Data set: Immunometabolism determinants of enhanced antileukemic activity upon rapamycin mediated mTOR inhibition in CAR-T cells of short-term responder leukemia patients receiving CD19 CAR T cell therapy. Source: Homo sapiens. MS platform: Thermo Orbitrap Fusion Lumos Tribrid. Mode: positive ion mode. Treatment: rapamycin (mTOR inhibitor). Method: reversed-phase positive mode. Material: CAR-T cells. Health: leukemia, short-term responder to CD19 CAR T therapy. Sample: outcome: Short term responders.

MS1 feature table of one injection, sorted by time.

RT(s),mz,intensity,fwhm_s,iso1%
972,554.4782,7.7e5,20,-
972,221.1537,6.5e5,15,-
972,277.1795,6.0e5,9,-
973,327.2167,7.8e5,48,-
973,511.2893,5.3e5,4,-
973,263.1638,4.2e5,8,-
975,550.3229,8.5e5,2,-
975,248.1702,7.1e5,7,-
975,230.1399,5.3e5,5,-
975,416.2280,5.0e5,2,-
975,110.0712,9.4e5,5,-
975,366.2120,7.5e5,6,-
975,449.2923,5.0e5,5,-
975,446.2394,4.4e5,5,-
975,388.2548,4.1e5,5,-
976,1001.2862,5.9e5,14,-
976,518.3326,4.9e5,5,-
977,279.1585,7.3e5,31,-
977,122.0911,7.1e5,4,-
977,474.3062,6.0e5,7,-
977,379.3209,5.0e5,5,-
978,510.2911,7.4e5,18,-
978,203.2198,5.4e5,17,-
978,484.2587,5.1e5,10,-
978,312.1506,4.5e5,5,-
978,387.2365,4.4e5,4,-
978,351.2160,1.1e6,46,-
978,127.0753,7.5e5,12,-
978,519.2775,7.2e5,5,-
978,561.4493,6.6e5,5,-
978,431.1887,6.3e5,11,-
978,541.2615,5.5e5,4,-
979,513.3873,1.8e6,5,-
979,552.5348,1.1e6,4,-
979,320.1705,8.2e5,122,-
979,490.3011,8.2e5,18,-
979,483.2201,7.2e5,5,-
979,571.2720,6.9e5,7,-
979,140.9957,6.4e5,7,-
979,550.6285,6.3e5,4,-
979,471.2575,6.2e5,14,-
979,519.4027,6.1e5,7,-
979,430.2798,6.1e5,2,-
979,601.5185,5.7e5,5,-
979,427.2689,4.8e5,5,-
979,153.0546,4.5e5,4,-
980,439.1938,1.1e6,35,-
980,571.3091,8.4e5,10,-
980,459.2572,8.0e5,4,-
980,325.1259,7.5e5,14,-
980,207.1379,7.1e5,3,-
980,460.2234,6.8e5,2,-
980,400.2026,6.2e5,6,-
980,475.2144,6.0e5,6,-
980,335.1833,5.8e5,5,-
980,547.2724,5.7e5,5,-
980,430.3165,5.5e5,6,-
980,537.3045,5.2e5,5,-
980,581.3307,4.7e5,14,-
980,427.1939,1.2e6,38,-
980,301.1645,8.1e5,58,-
980,525.2671,6.0e5,6,-
980,181.0860,6.0e5,5,-
980,340.1963,5.4e5,6,-
980,522.3273,5.3e5,5,-
981,165.1135,1.4e6,10,-
981,685.4353,1.1e6,7,-
981,419.1889,8.9e5,8,-
981,451.2306,8.5e5,16,-
981,577.4440,7.0e5,12,-
981,379.2097,6.7e5,4,-
981,512.3063,6.1e5,5,-
981,663.4200,4.8e5,5,-
981,521.5289,7.8e5,8,-
981,587.3042,7.1e5,17,-
981,239.1490,6.6e5,20,-
981,265.1797,4.1e5,12,-
982,491.3735,1.3e6,7,-
982,299.0619,1.3e6,4,-
982,223.1331,1.1e6,111,-
982,612.1685,7.9e5,2,-
982,386.1867,6.9e5,14,-
982,464.2489,6.7e5,12,-
982,631.3300,6.6e5,10,-
982,373.0803,6.6e5,4,-
982,248.1701,6.4e5,5,-
982,291.1206,6.3e5,19,-
982,415.2318,5.9e5,12,-
982,593.1575,1.4e6,4,53
982,611.1679,1.2e6,3,-
982,308.0260,9.8e5,4,-
982,297.0826,9.3e5,4,-
982,281.0509,9.3e5,4,-
982,577.1259,9.0e5,5,-
982,322.0779,9.0e5,2,-
982,258.1700,8.8e5,98,-
982,351.1414,8.4e5,38,-
982,205.1222,8.4e5,13,-
982,645.4671,6.5e5,4,-
982,209.1536,6.1e5,15,-
